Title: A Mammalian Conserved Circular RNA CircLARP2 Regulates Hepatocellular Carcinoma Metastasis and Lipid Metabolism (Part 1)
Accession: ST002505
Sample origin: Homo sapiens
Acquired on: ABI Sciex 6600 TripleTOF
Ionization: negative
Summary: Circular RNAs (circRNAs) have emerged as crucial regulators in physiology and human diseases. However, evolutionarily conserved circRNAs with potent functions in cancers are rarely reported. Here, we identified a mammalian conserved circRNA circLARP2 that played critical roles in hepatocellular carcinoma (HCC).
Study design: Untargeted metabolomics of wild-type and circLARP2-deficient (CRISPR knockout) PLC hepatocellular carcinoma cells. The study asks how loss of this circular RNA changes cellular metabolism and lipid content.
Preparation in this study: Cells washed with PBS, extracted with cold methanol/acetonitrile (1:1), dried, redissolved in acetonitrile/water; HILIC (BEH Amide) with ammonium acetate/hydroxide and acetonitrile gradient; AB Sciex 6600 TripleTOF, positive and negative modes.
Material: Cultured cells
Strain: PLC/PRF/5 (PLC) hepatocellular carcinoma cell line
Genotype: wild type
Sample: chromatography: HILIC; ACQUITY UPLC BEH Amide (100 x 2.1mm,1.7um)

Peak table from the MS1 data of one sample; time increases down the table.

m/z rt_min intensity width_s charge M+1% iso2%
738.172 5.53 2.1e3 3 - - -
219.041 5.54 8.4e3 3 - - -
515.063 5.54 3.7e3 3 - - -
216.049 5.54 3.3e3 3 - - -
403.071 5.54 2.4e3 3 - - -
198.454 5.54 2.1e3 3 - - -
225.084 5.54 2.1e3 4 - - -
330.071 5.54 1.2e3 3 - - -
239.062 5.55 5.6e3 3 - - -
243.096 5.55 4.3e3 7 - - -
291.096 5.55 3.1e3 3 - - -
259.072 5.55 1.9e3 3 - - -
511.178 5.55 1.5e3 3 - - -
303.063 5.55 1.4e3 6 - - -
727.225 5.55 1.2e3 4 - - -
128.034 5.57 8.9e3 6 - - -
113.024 5.57 4.6e3 6 - - -
131.054 5.57 4.2e3 4 - - -
330.127 5.57 4.0e3 3 - - -
420.120 5.57 2.9e3 3 - - -
516.126 5.57 2.2e3 4 - - -
175.072 5.57 2.1e3 4 - - -
587.168 5.57 2.1e3 5 - - -
154.061 5.57 2.0e3 3 - - -
85.030 5.57 2.0e3 4 - - -
405.096 5.57 1.8e3 6 - - -
159.028 5.57 1.6e3 8 - - -
698.199 5.57 1.2e3 3 - - -
132.067 5.57 1.1e3 7 - - -
116.071 5.57 1.1e3 11 - - -
394.140 5.58 9.6e3 5 1 23 -
307.111 5.58 6.3e3 3 - - -
328.123 5.58 5.7e3 4 - - -
308.097 5.58 3.5e3 7 - - -
263.072 5.58 3.5e3 5 - - -
173.018 5.58 3.1e3 9 - - -
517.102 5.58 3.1e3 3 - - -
476.147 5.58 2.5e3 5 - - -
323.095 5.58 2.4e3 7 - - -
177.040 5.58 1.3e3 9 - - -
417.123 5.58 1.3e3 5 - - -
136.034 5.58 1.2e3 5 - - -
223.081 5.59 9.1e3 5 - - -
299.085 5.59 7.7e3 7 - - -
215.039 5.59 6.6e3 7 - - -
345.084 5.59 3.6e3 7 - - -
184.020 5.59 3.3e3 7 - - -
629.192 5.59 1.3e3 3 - - -
589.214 5.60 8.0e3 5 1 29 -
742.265 5.60 5.8e3 4 - - -
87.771 5.60 2.7e3 5 - - -
271.092 5.60 1.9e3 4 - - -
452.135 5.60 1.8e3 5 - - -
349.072 5.60 1.7e3 6 - - -
605.185 5.60 1.4e3 5 - - -
1058.005 5.60 1.0e3 3 - - -
226.043 5.61 8.6e3 6 1 11 -
302.096 5.61 8.0e3 5 - - -
333.118 5.61 5.8e3 5 - - -
112.051 5.61 3.4e3 6 - - -
365.114 5.61 3.3e3 5 - - -
72.993 5.61 2.9e3 7 - - -
518.167 5.61 2.5e3 5 1 30 -
171.042 5.61 2.1e3 5 - - -
700.243 5.61 2.1e3 5 - - -
157.126 5.61 1.9e3 4 - - -
260.075 5.61 1.8e3 5 - - -
428.703 5.61 1.8e3 3 - - -
895.313 5.61 1.5e3 4 - - -
188.018 5.61 1.3e3 7 - - -
558.145 5.61 1.0e3 6 - - -
385.102 5.62 3.9e3 3 - - -
157.123 5.62 2.6e3 28 - - -
75.009 5.62 2.2e3 6 - - -
600.172 5.62 1.8e3 4 - - -
349.107 5.62 1.6e3 7 - - -
880.411 5.62 1.6e3 3 - - -
172.955 5.62 1.5e3 5 - - -
247.094 5.62 1.5e3 5 - - -
726.384 5.62 1.2e3 5 - - -
105.018 5.63 2.6e3 10 - - -
387.094 5.63 2.6e3 5 - - -
452.141 5.63 2.5e3 5 - - -
376.067 5.63 1.6e3 5 - - -
331.114 5.63 1.1e3 5 - - -
181.071 5.64 5.8e3 9 - - -
223.020 5.64 3.2e3 7 - - -
179.054 5.64 2.5e3 9 - - -
234.047 5.64 1.9e3 4 - - -
294.069 5.64 1.5e3 8 - - -
281.107 5.64 1.2e3 6 - - -
415.140 5.64 1.0e3 7 - - -
334.119 5.64 1.0e3 7 - - -
227.073 5.65 4.1e3 5 - - -
305.022 5.65 3.6e3 3 - - -
89.025 5.65 2.5e3 10 - - -
343.051 5.65 2.1e3 5 - - -
119.035 5.65 1.3e3 3 - - -
929.459 5.65 1.3e3 5 1 55 -
197.031 5.65 1.3e3 3 - - -
